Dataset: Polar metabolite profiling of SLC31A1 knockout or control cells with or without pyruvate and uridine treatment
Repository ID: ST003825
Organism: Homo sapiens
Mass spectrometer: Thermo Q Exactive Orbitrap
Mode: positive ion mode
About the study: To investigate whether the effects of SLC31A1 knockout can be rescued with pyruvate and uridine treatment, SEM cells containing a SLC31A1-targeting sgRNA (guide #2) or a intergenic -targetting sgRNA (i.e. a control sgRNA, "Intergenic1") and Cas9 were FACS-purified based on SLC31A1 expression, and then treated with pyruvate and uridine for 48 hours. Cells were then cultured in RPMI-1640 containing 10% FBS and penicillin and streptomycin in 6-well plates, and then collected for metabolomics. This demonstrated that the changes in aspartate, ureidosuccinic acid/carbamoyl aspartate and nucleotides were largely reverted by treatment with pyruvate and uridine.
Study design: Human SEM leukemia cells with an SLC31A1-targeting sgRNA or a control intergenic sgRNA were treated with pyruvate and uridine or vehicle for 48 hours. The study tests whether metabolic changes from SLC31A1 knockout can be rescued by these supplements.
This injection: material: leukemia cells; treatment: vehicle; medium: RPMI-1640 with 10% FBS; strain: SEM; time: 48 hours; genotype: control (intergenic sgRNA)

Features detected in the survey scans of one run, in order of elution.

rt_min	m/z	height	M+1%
9.90	235.056	1.3e5	-
9.90	465.991	1.2e5	-
9.90	338.119	1.2e5	-
9.90	242.066	1.1e5	-
9.90	212.043	1.0e5	-
9.90	156.029	8.7e4	-
9.90	327.007	8.4e4	-
9.90	146.980	8.0e4	-
9.90	174.076	6.3e4	-
9.90	194.085	6.0e4	-
9.90	273.119	5.0e4	-
9.92	212.055	3.5e5	-
9.92	174.040	2.2e5	-
9.92	450.004	2.0e5	-
9.92	405.008	1.8e5	-
9.92	277.150	1.6e5	-
9.92	276.118	1.2e5	-
9.92	72.044	1.1e5	-
9.92	352.123	1.1e5	-
9.92	791.147	1.0e5	-
9.92	172.153	9.7e4	-
9.92	213.160	8.7e4	-
9.92	205.191	7.2e4	-
9.92	107.008	5.4e4	-
9.92	75.055	4.4e4	-
9.95	112.039	2.1e5	-
9.95	239.066	1.8e5	-
9.95	368.117	1.6e5	-
9.95	422.035	1.4e5	-
9.95	380.117	1.3e5	-
9.95	166.127	1.2e5	-
9.95	255.064	1.1e5	-
9.95	182.165	9.4e4	-
9.95	315.058	9.2e4	-
9.95	422.128	8.9e4	-
9.95	493.030	8.6e4	-
9.95	233.077	7.6e4	-
9.95	215.066	6.8e4	-
9.95	402.085	6.3e4	-
9.95	101.060	5.9e4	-
